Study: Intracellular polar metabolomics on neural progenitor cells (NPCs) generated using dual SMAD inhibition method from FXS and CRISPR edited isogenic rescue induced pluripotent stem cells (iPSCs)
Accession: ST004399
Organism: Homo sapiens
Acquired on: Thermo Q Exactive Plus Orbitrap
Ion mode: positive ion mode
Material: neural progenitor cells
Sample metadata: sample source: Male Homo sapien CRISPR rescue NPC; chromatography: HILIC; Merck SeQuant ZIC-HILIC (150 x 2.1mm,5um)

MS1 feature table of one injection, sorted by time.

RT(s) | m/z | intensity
801 | 250.118 | 4.9e4
801 | 220.117 | 4.4e4
802 | 182.129 | 6.2e4
802 | 152.082 | 4.9e4
803 | 118.091 | 7.1e4
805 | 155.982 | 8.8e4
805 | 282.119 | 6.4e4
805 | 89.060 | 5.6e4
805 | 137.107 | 5.5e4
805 | 147.084 | 5.3e4
805 | 97.048 | 5.1e4
805 | 133.079 | 4.5e4
805 | 133.101 | 4.2e4
805 | 101.060 | 4.0e4
805 | 152.107 | 3.7e4
808 | 278.995 | 8.5e4
808 | 190.086 | 7.1e4
808 | 162.102 | 6.8e4
808 | 165.113 | 6.8e4
808 | 178.134 | 5.8e4
808 | 186.112 | 4.3e4
808 | 71.069 | 4.1e4
808 | 253.118 | 3.9e4
809 | 126.103 | 2.7e5
809 | 269.211 | 5.5e4
809 | 160.061 | 5.5e4
811 | 709.933 | 9.1e4
811 | 141.121 | 5.8e4
811 | 127.050 | 5.3e4
811 | 203.081 | 4.1e4
812 | 177.066 | 5.2e4
812 | 452.880 | 4.9e4
812 | 255.155 | 4.7e4
812 | 351.937 | 4.2e4
815 | 120.066 | 5.0e4
816 | 136.067 | 1.0e5
816 | 239.106 | 8.7e4
816 | 172.133 | 5.7e4
816 | 105.074 | 5.2e4
816 | 148.116 | 4.5e4
818 | 238.176 | 7.5e4
818 | 196.097 | 6.8e4
818 | 167.154 | 6.6e4
818 | 203.223 | 4.1e4
818 | 267.962 | 3.7e4
819 | 119.035 | 6.0e4
819 | 220.118 | 4.8e4
821 | 126.103 | 3.1e5
821 | 252.163 | 1.0e5
821 | 100.040 | 6.4e4
821 | 150.112 | 5.0e4
822 | 226.107 | 6.3e4
824 | 127.032 | 6.2e4
824 | 176.070 | 4.9e4
824 | 192.102 | 4.8e4
824 | 188.176 | 4.1e4
825 | 141.051 | 3.8e5
825 | 201.972 | 6.3e4
825 | 239.160 | 6.1e4
825 | 148.087 | 5.5e4
827 | 710.077 | 8.5e4
827 | 118.082 | 8.1e4
827 | 161.092 | 7.2e4
827 | 123.051 | 6.3e4
827 | 225.123 | 6.1e4
827 | 137.984 | 5.3e4
827 | 198.112 | 4.6e4
827 | 180.138 | 3.6e4
828 | 88.073 | 9.9e4
828 | 119.085 | 9.1e4
828 | 186.112 | 4.4e4
828 | 212.084 | 4.4e4
828 | 95.086 | 3.9e4
829 | 115.123 | 7.8e5
829 | 136.056 | 8.2e4
829 | 91.054 | 8.2e4
829 | 255.155 | 4.9e4
829 | 128.090 | 4.8e4
829 | 111.064 | 4.6e4
829 | 128.107 | 4.2e4
831 | 709.790 | 7.4e4
831 | 272.185 | 5.4e4
831 | 167.093 | 5.2e4
831 | 148.060 | 4.8e4
831 | 87.056 | 4.7e4
831 | 235.107 | 4.6e4
832 | 105.106 | 7.6e4
832 | 146.137 | 5.1e4
834 | 207.113 | 4.9e4
834 | 140.034 | 4.6e4
834 | 120.066 | 4.3e4
834 | 200.139 | 4.0e4
835 | 126.103 | 2.4e5
835 | 259.128 | 4.7e4
835 | 103.123 | 4.6e4
835 | 270.096 | 4.2e4
837 | 130.159 | 8.1e5
837 | 198.080 | 6.3e4
837 | 148.108 | 4.5e4
838 | 220.925 | 8.0e4
838 | 167.154 | 5.6e4
838 | 282.119 | 5.5e4
838 | 172.112 | 4.9e4
838 | 178.035 | 4.7e4
839 | 252.086 | 5.7e4
839 | 268.060 | 5.6e4
839 | 216.065 | 5.3e4
839 | 210.133 | 4.0e4
841 | 267.963 | 4.0e4
842 | 136.067 | 8.6e4
842 | 194.081 | 6.3e4
842 | 110.073 | 5.5e4
842 | 218.081 | 4.9e4
842 | 313.175 | 4.5e4
844 | 88.074 | 8.7e4
844 | 105.106 | 7.3e4
844 | 119.040 | 5.1e4
844 | 274.994 | 5.1e4
845 | 219.105 | 6.8e4
845 | 118.091 | 6.4e4
845 | 123.060 | 6.3e4
845 | 268.076 | 6.3e4
845 | 222.076 | 6.1e4
845 | 269.211 | 5.8e4
845 | 135.092 | 5.1e4
845 | 206.067 | 5.0e4
847 | 162.112 | 6.7e4
847 | 152.082 | 5.5e4
847 | 114.078 | 5.3e4
847 | 147.092 | 4.7e4
847 | 96.958 | 4.0e4
848 | 91.054 | 9.7e4
850 | 183.076 | 7.0e4
850 | 252.086 | 6.2e4
850 | 132.089 | 5.9e4
850 | 133.079 | 5.3e4
851 | 116.118 | 5.1e4
852 | 126.103 | 2.6e5
852 | 287.123 | 6.4e4
852 | 130.097 | 4.1e4
854 | 210.076 | 6.4e4
854 | 87.056 | 5.7e4
854 | 122.097 | 5.3e4
854 | 175.086 | 5.2e4
855 | 119.085 | 9.1e4
855 | 177.066 | 5.5e4
855 | 95.086 | 4.8e4
855 | 253.118 | 4.1e4
857 | 91.054 | 9.1e4
857 | 140.034 | 4.2e4
857 | 178.035 | 3.7e4
858 | 105.106 | 7.7e4
858 | 127.050 | 6.2e4
858 | 235.107 | 5.4e4
858 | 259.950 | 5.1e4
858 | 147.068 | 4.8e4
860 | 144.982 | 6.8e5
860 | 230.140 | 6.1e4
860 | 103.087 | 4.8e4
861 | 197.128 | 4.4e4
863 | 148.116 | 4.9e4
863 | 127.032 | 4.7e4
863 | 268.061 | 4.5e4
863 | 128.107 | 4.1e4
864 | 192.102 | 5.4e4
864 | 175.108 | 4.3e4
865 | 126.103 | 3.1e5
865 | 156.149 | 6.8e4
865 | 239.160 | 5.9e4
865 | 220.118 | 4.3e4
867 | 182.129 | 5.9e4
867 | 120.091 | 5.3e4
867 | 177.095 | 4.4e4
868 | 91.054 | 1.0e5
868 | 194.093 | 5.0e4
868 | 220.097 | 4.9e4
870 | 136.056 | 7.0e4
870 | 313.176 | 4.6e4
870 | 180.044 | 4.6e4
870 | 172.169 | 4.3e4
871 | 111.092 | 8.2e5
871 | 215.139 | 5.2e4
871 | 360.150 | 5.1e4
871 | 254.102 | 4.8e4
871 | 101.060 | 4.5e4
871 | 186.112 | 4.5e4
871 | 257.967 | 3.9e4
873 | 269.211 | 6.4e4
873 | 282.119 | 5.9e4
873 | 271.128 | 5.8e4
873 | 124.112 | 5.8e4
873 | 123.060 | 5.7e4
873 | 105.074 | 5.1e4
873 | 137.107 | 4.6e4
873 | 212.105 | 4.5e4
873 | 89.055 | 4.0e4
874 | 127.087 | 5.6e5
874 | 136.067 | 9.8e4
874 | 105.106 | 8.0e4
874 | 118.091 | 7.2e4
